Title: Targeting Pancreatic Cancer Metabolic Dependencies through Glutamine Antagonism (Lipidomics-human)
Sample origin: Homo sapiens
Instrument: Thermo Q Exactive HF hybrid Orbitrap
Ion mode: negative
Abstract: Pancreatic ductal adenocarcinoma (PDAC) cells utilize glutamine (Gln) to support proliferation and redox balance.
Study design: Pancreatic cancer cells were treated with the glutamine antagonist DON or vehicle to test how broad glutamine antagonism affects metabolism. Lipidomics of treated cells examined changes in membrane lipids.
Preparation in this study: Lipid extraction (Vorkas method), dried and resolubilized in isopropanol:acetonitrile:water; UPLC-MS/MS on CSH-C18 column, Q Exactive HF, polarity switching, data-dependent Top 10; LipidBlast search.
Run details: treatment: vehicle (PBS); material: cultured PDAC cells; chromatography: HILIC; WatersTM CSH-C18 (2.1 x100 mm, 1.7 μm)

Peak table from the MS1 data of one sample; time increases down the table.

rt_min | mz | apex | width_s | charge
10.22 | 286.9108 | 2.5e5 | 10 | -
10.22 | 121.4717 | 1.5e5 | 12 | -
10.22 | 121.5160 | 1.5e5 | 22 | -
10.22 | 230.9028 | 1.3e5 | 10 | 1
10.24 | 130.8879 | 7.4e6 | 9 | 1
10.24 | 128.8908 | 6.0e6 | 9 | 1
10.24 | 208.9336 | 1.1e6 | 10 | -
10.24 | 92.9266 | 8.2e5 | 18 | -
10.24 | 94.9236 | 5.2e5 | 18 | -
10.24 | 258.9198 | 4.2e5 | 9 | -
10.24 | 312.9074 | 3.8e5 | 7 | -
10.24 | 146.8653 | 3.7e5 | 10 | -
10.24 | 330.9177 | 3.5e5 | 7 | 1
10.24 | 144.8683 | 3.3e5 | 7 | -
10.24 | 232.9235 | 2.7e5 | 9 | -
10.24 | 134.8822 | 2.3e5 | 7 | -
10.24 | 126.9021 | 2.0e5 | 12 | -
10.24 | 314.9043 | 1.6e5 | 9 | -
10.24 | 176.8756 | 1.3e5 | 7 | -
10.24 | 178.8727 | 1.2e5 | 10 | 1
10.27 | 96.9684 | 1.5e6 | 15 | -
10.27 | 217.0474 | 5.3e5 | 10 | -
10.27 | 98.9653 | 4.1e5 | 15 | -
10.27 | 121.4729 | 1.5e5 | 7 | -
10.27 | 219.0444 | 1.5e5 | 9 | -
10.27 | 121.5164 | 1.4e5 | 11 | -
10.27 | 159.9040 | 1.2e5 | 14 | -
10.27 | 130.8604 | 1.2e5 | 9 | -
10.29 | 112.9842 | 3.5e5 | 11 | -
10.29 | 308.0975 | 3.5e5 | 12 | 1
10.29 | 108.9361 | 1.6e5 | 19 | -
10.31 | 170.8321 | 4.0e7 | 27 | -
10.31 | 172.8295 | 3.3e7 | 27 | 1
10.31 | 168.8352 | 2.5e7 | 27 | -
10.31 | 176.8247 | 3.4e6 | 11 | -
10.31 | 197.8069 | 2.2e5 | 27 | -
10.31 | 178.8219 | 2.2e5 | 23 | -
10.31 | 106.0396 | 1.6e5 | 5 | -
10.31 | 77.7669 | 1.4e5 | 8 | -
10.31 | 136.8614 | 1.4e5 | 23 | -
10.33 | 132.8664 | 8.4e5 | 29 | -
10.33 | 74.9925 | 2.4e5 | 11 | -
10.33 | 174.7863 | 2.1e5 | 11 | -
10.36 | 170.8728 | 6.0e5 | 11 | 1
10.36 | 168.8750 | 3.7e5 | 16 | -
10.36 | 174.8694 | 2.3e5 | 13 | -
10.38 | 134.8639 | 3.6e5 | 27 | -
10.40 | 181.0707 | 4.9e5 | 15 | 1
10.42 | 98.9477 | 6.5e5 | 21 | -
10.42 | 169.8331 | 5.6e5 | 11 | -
10.42 | 167.8357 | 5.2e5 | 11 | -
10.42 | 168.8761 | 1.2e5 | 16 | -
10.44 | 82.9529 | 8.1e5 | 28 | -
10.44 | 84.9499 | 2.2e5 | 29 | -
10.47 | 211.0004 | 1.3e6 | 11 | 1
10.58 | 74.9925 | 4.1e5 | 24 | -
10.60 | 156.9420 | 2.2e5 | 15 | -
10.62 | 197.8512 | 1.2e5 | 13 | -
10.69 | 194.9050 | 2.3e5 | 11 | -
10.71 | 172.9568 | 5.8e5 | 14 | -
10.71 | 154.9461 | 2.1e5 | 9 | -
10.71 | 125.8984 | 1.4e5 | 9 | 1
10.74 | 253.9142 | 8.4e5 | 11 | 1
10.74 | 215.0320 | 8.3e5 | 11 | 1
10.74 | 251.9172 | 7.0e5 | 11 | 1
10.76 | 346.0546 | 2.5e5 | 24 | 1
10.78 | 118.0263 | 1.9e5 | 4 | 1
10.80 | 118.0725 | 2.3e5 | 6 | -
10.83 | 298.1137 | 1.1e6 | 13 | 1
10.83 | 259.0905 | 7.2e5 | 13 | 1
10.83 | 430.1550 | 3.7e5 | 12 | 1
10.83 | 334.9982 | 1.5e5 | 12 | 1
10.86 | 118.0496 | 1.3e7 | 14 | 1
10.86 | 171.0053 | 2.1e6 | 13 | 1
10.86 | 74.0235 | 9.5e5 | 13 | 1
10.86 | 123.0601 | 9.3e5 | 14 | -
10.86 | 318.0951 | 4.9e5 | 12 | 1
10.86 | 256.0946 | 3.4e5 | 13 | 1
10.86 | 197.0212 | 2.5e5 | 13 | -
10.86 | 72.0078 | 1.9e5 | 12 | -
10.86 | 374.0924 | 1.6e5 | 22 | 1
10.88 | 174.0074 | 3.6e5 | 15 | 1
10.90 | 540.0525 | 7.8e5 | 14 | 1
10.90 | 118.0725 | 2.6e5 | 6 | 1
10.90 | 292.0152 | 2.1e5 | 14 | -
10.93 | 662.1001 | 6.2e5 | 14 | 1
10.93 | 118.0263 | 2.7e5 | 13 | -
10.95 | 165.0182 | 5.2e6 | 15 | 1
10.95 | 121.0282 | 2.2e6 | 15 | 1
10.95 | 123.9007 | 4.0e5 | 56 | -
10.97 | 218.0661 | 4.9e5 | 12 | 1
10.97 | 195.0501 | 4.1e5 | 42 | -
11.06 | 125.8985 | 1.3e5 | 16 | -
11.08 | 88.0392 | 1.4e6 | 17 | 1
11.08 | 172.9569 | 9.1e5 | 27 | -
11.10 | 154.9462 | 3.9e5 | 18 | -
11.12 | 92.0462 | 1.8e5 | 12 | -
11.19 | 116.9272 | 6.3e5 | 27 | -
11.19 | 374.1128 | 3.2e5 | 15 | 1
11.19 | 113.0231 | 1.5e5 | 15 | 1
11.21 | 194.9049 | 3.5e5 | 28 | 1
11.23 | 188.0555 | 2.3e6 | 15 | 1
11.23 | 161.0444 | 1.3e6 | 15 | 1
11.23 | 123.9808 | 1.8e5 | 7 | -
11.26 | 74.9925 | 4.1e5 | 36 | -
11.26 | 124.0308 | 2.1e5 | 4 | -
11.33 | 79.9561 | 3.9e5 | 12 | -
11.35 | 124.0061 | 1.8e7 | 14 | 1
11.35 | 271.0033 | 5.8e5 | 9 | 1
11.35 | 436.1116 | 4.3e5 | 11 | 1
11.37 | 124.0312 | 3.9e5 | 12 | -
11.39 | 145.0606 | 7.9e5 | 11 | -
11.44 | 305.9814 | 2.6e5 | 11 | -
11.44 | 146.0129 | 1.7e5 | 4 | -
11.44 | 344.0221 | 1.3e5 | 40 | -
11.46 | 431.0894 | 4.3e5 | 11 | 1
11.49 | 152.5333 | 1.4e5 | 19 | -
11.51 | 367.9887 | 1.1e6 | 24 | 1
11.51 | 272.0878 | 3.8e5 | 19 | -
11.51 | 371.9840 | 3.3e5 | 23 | 1
11.51 | 328.0569 | 2.4e5 | 27 | -
11.51 | 121.5134 | 1.5e5 | 8 | -
11.51 | 121.4682 | 1.3e5 | 5 | -
11.53 | 306.0759 | 3.0e7 | 20 | 1
11.55 | 146.0761 | 8.8e5 | 11 | 1
11.55 | 168.0267 | 6.1e5 | 12 | -
11.58 | 146.0445 | 5.3e7 | 15 | 1
11.58 | 128.0339 | 8.6e6 | 15 | 1
11.58 | 102.0547 | 5.0e6 | 15 | 1
11.58 | 152.0584 | 2.2e6 | 14 | -
11.58 | 173.9976 | 1.1e6 | 6 | 1
11.58 | 202.0023 | 7.8e5 | 16 | 1
11.58 | 305.9775 | 3.3e5 | 11 | 1
11.58 | 77.7674 | 1.7e5 | 11 | -
11.58 | 121.4940 | 1.4e5 | 13 | -
11.60 | 315.0800 | 2.0e5 | 12 | 1
11.60 | 77.7448 | 1.7e5 | 7 | -
11.60 | 308.0800 | 1.5e5 | 22 | 1
11.60 | 121.5156 | 1.4e5 | 7 | -
11.60 | 115.0020 | 1.2e5 | 7 | -
11.62 | 186.0247 | 3.0e5 | 16 | 1
11.62 | 331.0445 | 2.3e5 | 12 | -
11.62 | 77.7672 | 1.7e5 | 6 | -
11.62 | 121.4929 | 1.2e5 | 15 | -
11.64 | 121.4718 | 2.3e5 | 13 | -
11.64 | 306.1748 | 1.9e5 | 13 | -
11.64 | 77.7451 | 1.6e5 | 11 | -
11.64 | 128.0083 | 1.3e5 | 9 | -
11.64 | 77.7334 | 1.2e5 | 10 | -
11.67 | 174.0396 | 9.4e7 | 15 | 1
11.67 | 146.0133 | 7.4e5 | 7 | -
11.67 | 156.0288 | 4.6e5 | 12 | 1
11.67 | 305.9811 | 2.5e5 | 7 | -
11.67 | 121.5165 | 2.0e5 | 7 | -
11.67 | 78.9577 | 1.8e5 | 7 | -
11.67 | 131.0447 | 1.3e5 | 18 | -
11.69 | 130.0496 | 4.7e6 | 15 | 1
11.69 | 114.0182 | 1.9e6 | 15 | 1
11.69 | 88.0391 | 1.8e6 | 17 | 1
11.69 | 146.0771 | 4.0e5 | 16 | -
11.69 | 112.0390 | 2.2e5 | 13 | 1
11.69 | 77.7679 | 1.3e5 | 12 | -
11.71 | 174.0806 | 1.6e6 | 12 | 1
11.71 | 115.0023 | 2.3e5 | 13 | -
11.71 | 121.5166 | 1.5e5 | 8 | -
11.73 | 173.9978 | 1.3e6 | 6 | -
11.75 | 121.4723 | 1.3e5 | 5 | -
11.80 | 173.9991 | 7.2e5 | 10 | -
11.80 | 300.0480 | 2.1e5 | 17 | 1
11.82 | 78.9578 | 2.5e5 | 17 | -
11.82 | 182.0577 | 1.4e5 | 24 | -
11.84 | 174.0801 | 4.4e5 | 7 | -
11.90 | 132.0289 | 3.5e6 | 13 | 1
11.90 | 137.0394 | 2.7e6 | 13 | -
11.93 | 92.0461 | 2.1e5 | 12 | -
11.99 | 214.0478 | 3.3e6 | 14 | 1
11.99 | 172.9569 | 8.3e5 | 66 | -
11.99 | 74.0235 | 3.2e5 | 13 | -
12.01 | 123.9007 | 2.0e5 | 97 | -
12.03 | 154.9462 | 3.1e5 | 62 | -
12.03 | 171.0055 | 1.6e5 | 25 | 1
12.06 | 154.0610 | 1.7e6 | 30 | 1
12.08 | 163.0723 | 9.6e5 | 29 | -
12.08 | 108.0410 | 3.5e5 | 12 | -
12.10 | 104.0339 | 1.9e5 | 10 | -
12.12 | 337.0547 | 3.3e5 | 17 | 1
12.14 | 606.0737 | 2.0e6 | 16 | 1
12.14 | 302.5329 | 3.5e5 | 13 | 1
12.16 | 323.0277 | 3.0e5 | 18 | 1
12.19 | 78.9578 | 4.4e5 | 25 | -
12.21 | 313.0438 | 6.9e5 | 16 | 1
12.21 | 210.0276 | 1.5e5 | 12 | 1
12.23 | 147.0287 | 1.2e6 | 13 | 1
12.23 | 117.0180 | 2.2e5 | 11 | -
12.25 | 129.0180 | 2.9e5 | 12 | -
12.30 | 258.0377 | 1.5e5 | 12 | 1
12.34 | 96.9683 | 3.5e5 | 35 | -
12.59 | 145.0131 | 1.3e6 | 14 | 1
12.59 | 101.0232 | 7.2e5 | 14 | 1
12.61 | 166.0533 | 1.4e5 | 101 | -
12.89 | 148.9607 | 2.0e5 | 59 | -
12.91 | 333.0589 | 1.4e6 | 12 | 1
12.96 | 259.0217 | 3.2e5 | 32 | 1
13.03 | 74.9926 | 5.4e5 | 109 | -
13.03 | 132.9852 | 2.4e5 | 4 | 1
13.05 | 71.0126 | 2.0e5 | 15 | -
13.07 | 133.0130 | 1.3e7 | 19 | 1
13.07 | 115.0024 | 1.4e6 | 18 | 1
13.10 | 236.9870 | 2.2e5 | 16 | 1
13.12 | 133.0403 | 2.4e5 | 11 | -
13.23 | 133.0411 | 1.5e5 | 18 | -
13.30 | 132.9854 | 1.3e5 | 22 | -
13.32 | 221.0594 | 7.4e5 | 19 | 1
13.37 | 179.0988 | 2.1e5 | 8 | 1
13.39 | 565.0464 | 7.9e5 | 14 | 1
13.39 | 367.1040 | 2.5e5 | 10 | 1
13.39 | 219.0352 | 2.4e5 | 14 | 1
13.39 | 87.0074 | 1.5e5 | 10 | -
13.39 | 283.0287 | 1.5e5 | 11 | -
13.41 | 179.0551 | 1.6e7 | 14 | 1
13.41 | 161.0444 | 1.2e6 | 14 | 1
13.41 | 235.0129 | 7.4e5 | 14 | 1
13.41 | 359.1185 | 4.3e5 | 8 | 1
13.41 | 215.0319 | 2.0e5 | 11 | 1
13.41 | 201.0372 | 1.5e5 | 12 | 1
13.44 | 179.0128 | 2.2e5 | 11 | 1
13.46 | 116.9273 | 8.8e5 | 557 | -
13.80 | 373.0991 | 2.1e5 | 12 | 1
13.85 | 303.0829 | 3.6e5 | 11 | 1
13.85 | 285.0722 | 2.4e5 | 11 | 1
14.01 | 148.9607 | 2.5e5 | 73 | -
14.05 | 156.9421 | 3.6e5 | 72 | -
14.08 | 164.9384 | 1.8e5 | 68 | -
14.43 | 611.1435 | 4.5e5 | 15 | 1
14.45 | 305.0682 | 2.7e5 | 15 | -
14.75 | 194.9051 | 7.6e5 | 79 | -
14.77 | 96.9756 | 5.3e5 | 6 | -
14.77 | 252.9139 | 3.9e5 | 12 | -
14.80 | 96.9415 | 8.6e5 | 10 | -
14.82 | 96.9588 | 3.8e7 | 10 | 1
14.82 | 194.9265 | 7.0e6 | 7 | 1
14.82 | 152.9164 | 1.2e6 | 16 | -
14.82 | 174.9363 | 1.1e6 | 10 | -
14.82 | 196.8844 | 4.2e5 | 7 | -
14.82 | 216.9084 | 3.2e5 | 12 | -
14.82 | 330.8404 | 2.2e5 | 10 | -
14.82 | 97.9578 | 1.5e5 | 10 | -
14.85 | 118.9407 | 4.9e5 | 18 | -
14.85 | 136.9387 | 2.1e5 | 18 | 1
14.85 | 232.8732 | 1.6e5 | 12 | -
14.87 | 85.0282 | 2.2e5 | 11 | -
14.89 | 173.0081 | 8.8e5 | 9 | 1
14.89 | 129.0180 | 5.4e5 | 9 | 1
14.93 | 96.9420 | 2.5e5 | 19 | -
14.96 | 96.9763 | 2.1e5 | 5 | -
15.58 | 191.0190 | 2.3e5 | 49 | -
15.69 | 172.9571 | 1.8e5 | 239 | -
16.02 | 74.9926 | 5.4e5 | 40 | -
16.13 | 74.9926 | 5.2e5 | 58 | -
17.12 | 302.0514 | 6.5e5 | 14 | 1
17.12 | 320.0620 | 6.0e5 | 14 | 1
17.47 | 96.9683 | 1.7e5 | 422 | -
18.19 | 190.9180 | 1.6e5 | 504 | -
18.67 | 74.9926 | 5.3e5 | 83 | -
19.34 | 74.9926 | 5.3e5 | 46 | -
19.34 | 238.8912 | 3.7e5 | 17 | -
19.39 | 145.0971 | 4.6e5 | 23 | 1
19.41 | 153.1113 | 2.9e5 | 18 | -
19.92 | 74.9926 | 5.5e5 | 54 | -
20.42 | 183.1118 | 6.2e5 | 23 | -
20.61 | 74.9926 | 5.4e5 | 18 | -
21.55 | 164.9385 | 3.0e5 | 515 | -
21.60 | 148.9608 | 3.3e5 | 518 | -
22.22 | 74.9926 | 5.6e5 | 93 | -
23.31 | 74.9926 | 5.8e5 | 140 | 1
24.51 | 123.9007 | 1.2e5 | 125 | -
24.68 | 162.9960 | 4.3e5 | 7 | -
24.70 | 228.9923 | 2.5e5 | 13 | -
24.70 | 122.9905 | 2.5e5 | 9 | -
24.70 | 228.8676 | 2.1e5 | 9 | -
24.70 | 188.9843 | 1.2e5 | 14 | -
24.72 | 246.9288 | 3.0e5 | 33 | 1
24.75 | 121.4767 | 1.5e5 | 6 | -
24.75 | 77.7706 | 1.2e5 | 6 | -
24.77 | 188.8907 | 1.9e5 | 11 | -
24.77 | 189.9416 | 1.6e5 | 22 | -
24.77 | 77.7484 | 1.3e5 | 4 | -
24.77 | 190.9538 | 1.3e5 | 22 | -
24.79 | 311.8903 | 2.9e5 | 18 | -
24.79 | 364.8721 | 2.4e5 | 17 | -
24.79 | 394.8494 | 2.0e5 | 26 | -
24.79 | 121.5230 | 2.0e5 | 9 | -
24.79 | 163.9622 | 1.9e5 | 22 | -
24.79 | 162.9197 | 1.8e5 | 12 | -
24.79 | 77.7490 | 1.5e5 | 17 | -
24.79 | 824.7207 | 1.3e5 | 18 | -
24.82 | 262.9066 | 9.8e5 | 34 | -
24.82 | 162.9966 | 7.6e5 | 12 | -
24.82 | 228.9944 | 4.4e5 | 18 | -
24.82 | 122.9911 | 3.9e5 | 18 | -
24.82 | 188.9855 | 2.1e5 | 8 | -
24.82 | 397.8576 | 1.7e5 | 15 | -
24.82 | 335.0075 | 1.6e5 | 16 | -
24.82 | 368.8703 | 1.5e5 | 23 | -
24.82 | 121.5003 | 1.5e5 | 11 | -
24.82 | 294.9955 | 1.3e5 | 20 | -
24.82 | 269.0044 | 1.2e5 | 21 | -
24.82 | 77.7716 | 1.2e5 | 5 | -
24.84 | 400.8670 | 9.2e6 | 17 | 1
24.84 | 166.9562 | 2.7e6 | 25 | 1
24.84 | 506.8300 | 9.1e5 | 16 | 1
24.84 | 162.9211 | 8.3e5 | 17 | -
24.84 | 202.9516 | 7.9e5 | 18 | -
24.84 | 312.9130 | 5.4e5 | 19 | 1
24.84 | 291.8940 | 4.6e5 | 21 | -
24.84 | 121.5212 | 1.9e5 | 15 | -
24.84 | 258.9081 | 1.6e5 | 19 | -
24.84 | 348.3876 | 1.4e5 | 9 | 2
24.84 | 286.9213 | 1.3e5 | 25 | -
24.84 | 368.3821 | 1.2e5 | 11 | 2
24.86 | 162.9588 | 4.6e7 | 22 | -
24.86 | 228.9310 | 3.2e7 | 22 | 1
24.86 | 122.9662 | 2.0e7 | 25 | -
24.86 | 334.8955 | 1.3e7 | 18 | 1
24.86 | 294.9029 | 1.1e7 | 18 | 1
24.86 | 268.9238 | 1.0e7 | 18 | -
24.86 | 100.9843 | 3.8e6 | 32 | 1
24.86 | 140.9768 | 3.2e6 | 33 | -
24.86 | 440.8592 | 2.8e6 | 16 | 1
24.86 | 347.8847 | 1.6e6 | 15 | 1
24.86 | 206.9489 | 1.6e6 | 25 | 1
24.86 | 367.8808 | 1.4e6 | 15 | -
24.86 | 80.0105 | 7.8e5 | 29 | -
24.86 | 184.9669 | 5.8e5 | 35 | -
24.86 | 612.7936 | 5.6e5 | 17 | 1
24.86 | 546.8225 | 4.1e5 | 15 | -
24.86 | 164.9632 | 2.5e5 | 17 | -
24.86 | 434.8417 | 2.2e5 | 22 | -
24.86 | 144.9738 | 2.1e5 | 20 | -
24.86 | 272.9207 | 1.5e5 | 26 | -
24.86 | 303.9014 | 1.5e5 | 17 | 2
24.88 | 188.9383 | 1.4e7 | 22 | -
24.88 | 96.9869 | 6.1e5 | 28 | -
24.88 | 328.8780 | 5.6e5 | 28 | 1
24.88 | 314.8989 | 3.2e5 | 12 | -
24.88 | 77.7712 | 1.7e5 | 4 | -
24.88 | 238.9121 | 1.7e5 | 17 | -
24.88 | 480.8511 | 1.3e5 | 16 | -
24.90 | 145.9821 | 4.9e5 | 22 | -
24.90 | 144.9742 | 1.4e5 | 38 | -
24.92 | 344.8761 | 2.9e5 | 17 | -
24.92 | 228.8665 | 2.3e5 | 6 | -
24.92 | 122.9407 | 2.0e5 | 6 | -
24.92 | 77.7713 | 1.6e5 | 6 | -
24.92 | 269.9268 | 1.5e5 | 16 | -
24.92 | 121.4989 | 1.3e5 | 14 | -
24.94 | 77.7715 | 1.4e5 | 11 | -
24.96 | 121.4788 | 1.6e5 | 18 | -
24.96 | 121.5220 | 1.4e5 | 5 | -
25.00 | 180.9570 | 4.4e5 | 41 | 1
25.02 | 222.9140 | 1.2e6 | 41 | 1
25.02 | 122.9901 | 1.7e5 | 7 | -
25.02 | 228.9917 | 1.6e5 | 6 | -
25.04 | 196.9347 | 5.5e5 | 38 | -
25.07 | 156.9419 | 2.2e6 | 54 | -
25.15 | 140.9643 | 2.8e5 | 25 | -
25.26 | 116.9273 | 3.3e5 | 24 | -
25.54 | 238.8880 | 1.4e5 | 19 | -
25.78 | 220.8864 | 8.7e5 | 25 | -
25.78 | 138.9402 | 5.9e5 | 30 | 1
25.80 | 254.8621 | 5.7e5 | 24 | -
25.80 | 276.8527 | 2.0e5 | 20 | 1
25.83 | 116.9582 | 4.2e6 | 27 | 1
25.83 | 72.9685 | 2.4e6 | 25 | -
25.83 | 95.9844 | 2.0e6 | 27 | -
25.83 | 154.9143 | 1.2e6 | 22 | -
25.83 | 160.9482 | 9.5e5 | 25 | -
25.83 | 139.9743 | 5.5e5 | 22 | -
25.83 | 292.8268 | 3.2e5 | 15 | -
25.85 | 236.8605 | 2.3e6 | 19 | 1
25.85 | 198.9043 | 5.8e5 | 19 | 1
25.85 | 74.9666 | 1.6e5 | 22 | -
25.87 | 172.9160 | 1.5e6 | 32 | -
25.89 | 156.9385 | 2.9e5 | 27 | -
25.89 | 118.9563 | 2.7e5 | 22 | -
26.86 | 114.9365 | 1.4e5 | 39 | -
27.04 | 74.9926 | 5.9e5 | 189 | -
27.28 | 114.9365 | 1.3e5 | 26 | -
27.74 | 114.9365 | 1.4e5 | 15 | -
28.32 | 114.9366 | 1.5e5 | 41 | -
28.55 | 74.9926 | 6.2e5 | 32 | -
29.31 | 74.9926 | 6.0e5 | 42 | -
29.68 | 114.9365 | 1.4e5 | 12 | -
